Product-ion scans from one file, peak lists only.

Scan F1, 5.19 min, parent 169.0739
<mass_to_charge>108.0455 121.0533 122.0611 135.0326 138.0560 150.0560 166.0510</mass_to_charge>
<y>41 29 265 15 133 999 258</y>

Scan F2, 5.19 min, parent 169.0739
<mass_to_charge>123.0453 150.0560 167.0588</mass_to_charge>
<y>96 999 34</y>

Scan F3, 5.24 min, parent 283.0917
<mass_to_charge>150.0421 283.0877</mass_to_charge>
<y>999 30</y>

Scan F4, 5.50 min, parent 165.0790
<mass_to_charge>72.0091 91.0553 103.0553 147.0452</mass_to_charge>
<y>273 23 11 999</y>

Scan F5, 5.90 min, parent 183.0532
<mass_to_charge>138.0560</mass_to_charge>
<y>999</y>

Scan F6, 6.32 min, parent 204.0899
<mass_to_charge>72.0091 74.0247 116.0506 129.0584 130.0662 142.0662 159.0928 186.0560</mass_to_charge>
<y>294 350 999 24 26 270 326 62</y>

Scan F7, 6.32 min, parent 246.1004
<mass_to_charge>58.0296 70.0298 72.0091 72.0455 74.0247 98.0247 116.0352 116.0504 130.0661 142.0660 159.0926 183.0925 186.0559 201.1033 203.0825 204.0857</mass_to_charge>
<y>125 199 11 17 750 159 462 147 20 23 47 21 18 125 999 50</y>

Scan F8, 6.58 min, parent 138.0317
<mass_to_charge>93.0346</mass_to_charge>
<y>999</y>

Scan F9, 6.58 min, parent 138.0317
<mass_to_charge>93.0346 94.0379 138.0278</mass_to_charge>
<y>999 55 272</y>

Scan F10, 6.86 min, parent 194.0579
<mass_to_charge>121.0295 134.0373 135.0407 137.0244 139.0401 149.0608 150.0642 178.0272 179.0305 194.0540</mass_to_charge>
<y>11 914 83 53 14 393 41 999 95 54</y>

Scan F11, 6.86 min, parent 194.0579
<mass_to_charge>134.0373 137.0244 149.0608 178.0272</mass_to_charge>
<y>265 10 63 999</y>

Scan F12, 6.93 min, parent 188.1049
<mass_to_charge>97.0659 125.0972 143.1078 169.0870</mass_to_charge>
<y>31 999 18 59</y>

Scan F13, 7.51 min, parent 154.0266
<mass_to_charge>109.0295 110.0329 154.0227</mass_to_charge>
<y>999 49 174</y>

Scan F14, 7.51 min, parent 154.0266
<mass_to_charge>109.0295 110.0329 152.0115 154.0227</mass_to_charge>
<y>999 34 58 323</y>

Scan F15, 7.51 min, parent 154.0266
<mass_to_charge>109.0295 154.0227</mass_to_charge>
<y>999 215</y>

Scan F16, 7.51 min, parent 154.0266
<mass_to_charge>109.0295 154.0227</mass_to_charge>
<y>999 430</y>

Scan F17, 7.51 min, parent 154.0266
<mass_to_charge>109.0295 152.0115 154.0227</mass_to_charge>
<y>571 174 999</y>

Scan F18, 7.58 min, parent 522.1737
<mass_to_charge>59.0135 72.9927 89.0240 101.0240 121.0655 145.0292 147.0448 149.0605 161.0241 163.0398 165.0554 175.0398 191.0712 193.0504 207.0661 235.0612 265.0718 295.0823 307.0824 323.0774 327.1086 337.0930</mass_to_charge>
<y>57 56 53 58 357 65 552 68 108 70 232 978 110 999 102 841 261 388 67 65 343 119</y>

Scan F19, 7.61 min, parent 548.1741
<mass_to_charge>59.0139 71.0138 87.0088 89.0244 101.0244 113.0244 119.0350 143.0350 164.0479 179.0561 179.0714 190.0272 203.0714 205.0506 208.0377 221.0819 223.0612 237.0768 265.0717 295.0823 325.0929 367.1035</mass_to_charge>
<y>44 48 71 75 53 59 15 16 96 16 53 40 14 999 17 16 953 20 230 51 69 22</y>

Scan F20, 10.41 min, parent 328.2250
<mass_to_charge>57.0346 85.0295 97.0659 137.0972 155.1078 171.1027 183.1391 185.1183 209.1183 211.1340 221.1183 229.1445 239.1289 291.1966 309.2071</mass_to_charge>
<y>33 258 140 54 50 631 194 44 50 999 167 893 184 211 72</y>

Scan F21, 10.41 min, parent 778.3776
<mass_to_charge>84.9903 85.0292 89.0241 101.0241 113.0240 119.0346 131.0347 135.0448 143.0347 149.0605 161.0453 171.1024 175.0398 179.0559 181.0504 193.0504 211.1338 221.0665 229.1444 325.1843 327.2176 329.1394</mass_to_charge>
<y>289 154 796 859 419 401 154 115 119 73 246 280 118 222 68 155 142 271 126 70 999 74</y>

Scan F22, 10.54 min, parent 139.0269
<mass_to_charge>138.0197 139.0230</mass_to_charge>
<y>999 55</y>

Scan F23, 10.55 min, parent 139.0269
<mass_to_charge>108.0217</mass_to_charge>
<y>999</y>

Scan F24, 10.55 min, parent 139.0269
<mass_to_charge>138.0197 139.0230</mass_to_charge>
<y>999 53</y>

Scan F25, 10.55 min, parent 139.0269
<mass_to_charge>138.0197 139.0230</mass_to_charge>
<y>999 52</y>

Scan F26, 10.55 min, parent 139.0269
<mass_to_charge>94.0298 139.0230</mass_to_charge>
<y>217 999</y>

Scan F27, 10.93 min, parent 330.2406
<mass_to_charge>171.1027</mass_to_charge>
<y>999</y>

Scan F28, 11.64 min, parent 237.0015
<mass_to_charge>82.9957 126.0112 151.9905</mass_to_charge>
<y>999 179 383</y>

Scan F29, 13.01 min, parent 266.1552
<mass_to_charge>96.9601</mass_to_charge>
<y>999</y>

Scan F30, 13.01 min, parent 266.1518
<mass_to_charge>93.0346 137.0244 180.0428</mass_to_charge>
<y>535 999 132</y>

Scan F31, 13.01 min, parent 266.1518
<mass_to_charge>71.0138 221.1547 237.1499</mass_to_charge>
<y>184 999 28</y>

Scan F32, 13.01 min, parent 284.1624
<mass_to_charge>96.9596 101.0603 181.0867 186.9820 199.0021 264.9940 265.0751 265.1478</mass_to_charge>
<y>43 15 17 12 43 17 11 999</y>

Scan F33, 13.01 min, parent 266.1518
<mass_to_charge>219.1390</mass_to_charge>
<y>999</y>

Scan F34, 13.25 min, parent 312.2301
<mass_to_charge>129.0557 155.0714 163.1492 173.0819 275.2017 293.2122</mass_to_charge>
<y>999 602 151 43 248 253</y>

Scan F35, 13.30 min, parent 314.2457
<mass_to_charge>313.2386</mass_to_charge>
<y>999</y>

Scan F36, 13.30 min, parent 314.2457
<mass_to_charge>99.0815 129.0921 183.1391 195.1391 277.2176 295.2279</mass_to_charge>
<y>47 519 999 78 56 442</y>

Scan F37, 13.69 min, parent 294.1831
<mass_to_charge>59.0135 231.1754 233.1547</mass_to_charge>
<y>560 178 999</y>

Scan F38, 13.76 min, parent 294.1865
<mass_to_charge>96.9601</mass_to_charge>
<y>999</y>

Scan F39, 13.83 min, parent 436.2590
<mass_to_charge>78.9591 152.9958 171.0064</mass_to_charge>
<y>67 999 35</y>

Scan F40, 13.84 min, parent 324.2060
<mass_to_charge>91.5289 144.9437 174.9564 188.9720</mass_to_charge>
<y>999 554 315 371</y>

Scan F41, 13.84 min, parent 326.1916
<mass_to_charge>183.0122 326.1879</mass_to_charge>
<y>24 999</y>

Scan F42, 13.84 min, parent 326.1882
<mass_to_charge>213.0554</mass_to_charge>
<y>999</y>

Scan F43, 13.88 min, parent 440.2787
<mass_to_charge>59.0134 146.0242 267.1349</mass_to_charge>
<y>999 518 567</y>

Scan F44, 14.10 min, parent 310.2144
<mass_to_charge>291.1966</mass_to_charge>
<y>999</y>

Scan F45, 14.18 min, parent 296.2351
<mass_to_charge>53.0136 53.0151 53.0751 81.9974 81.9995 82.0023 123.1173 171.1020 195.1384 277.2167</mass_to_charge>
<y>19 14 35 37 40 41 51 568 341 999</y>

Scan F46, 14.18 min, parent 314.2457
<mass_to_charge>59.0139 113.0972 177.1285 179.1441 181.1234 195.1391 251.2380 277.2173 295.2279</mass_to_charge>
<y>20 55 12 33 17 415 17 358 999</y>

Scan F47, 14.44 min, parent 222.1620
<mass_to_charge>151.0764 207.1392 220.1469 222.1581</mass_to_charge>
<y>42 32 999 796</y>

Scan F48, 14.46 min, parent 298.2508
<mass_to_charge>297.1702 297.2428</mass_to_charge>
<y>8 999</y>

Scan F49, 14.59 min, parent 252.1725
<mass_to_charge>233.1186 233.1542</mass_to_charge>
<y>26 999</y>

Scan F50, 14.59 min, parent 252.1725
<mass_to_charge>233.1547</mass_to_charge>
<y>999</y>

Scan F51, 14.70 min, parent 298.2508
<mass_to_charge>155.1070 279.2322</mass_to_charge>
<y>999 933</y>

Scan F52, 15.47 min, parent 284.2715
<mass_to_charge>283.2643</mass_to_charge>
<y>999</y>

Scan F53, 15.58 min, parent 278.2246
<mass_to_charge>59.0139 233.2275</mass_to_charge>
<y>760 999</y>

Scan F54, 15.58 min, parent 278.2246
<mass_to_charge>59.0139 233.2275</mass_to_charge>
<y>987 999</y>

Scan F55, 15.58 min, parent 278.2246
<mass_to_charge>233.2275</mass_to_charge>
<y>999</y>

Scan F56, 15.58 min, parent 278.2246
<mass_to_charge>277.2173</mass_to_charge>
<y>999</y>

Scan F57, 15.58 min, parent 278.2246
<mass_to_charge>277.2173</mass_to_charge>
<y>999</y>

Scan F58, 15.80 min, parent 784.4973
<mass_to_charge>82.0087 82.0100 82.0129 101.0241 128.0350 161.0453 255.2331 396.8868 603.4276 653.4286 742.4338 765.4805</mass_to_charge>
<y>13 12 12 10 79 25 46 12 21 18 15 999</y>

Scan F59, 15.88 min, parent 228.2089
<mass_to_charge>227.2016</mass_to_charge>
<y>999</y>

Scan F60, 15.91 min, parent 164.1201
<mass_to_charge>133.0659 147.0815</mass_to_charge>
<y>999 232</y>

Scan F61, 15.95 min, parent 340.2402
<mass_to_charge>163.1128 164.1162 340.2363</mass_to_charge>
<y>999 71 152</y>
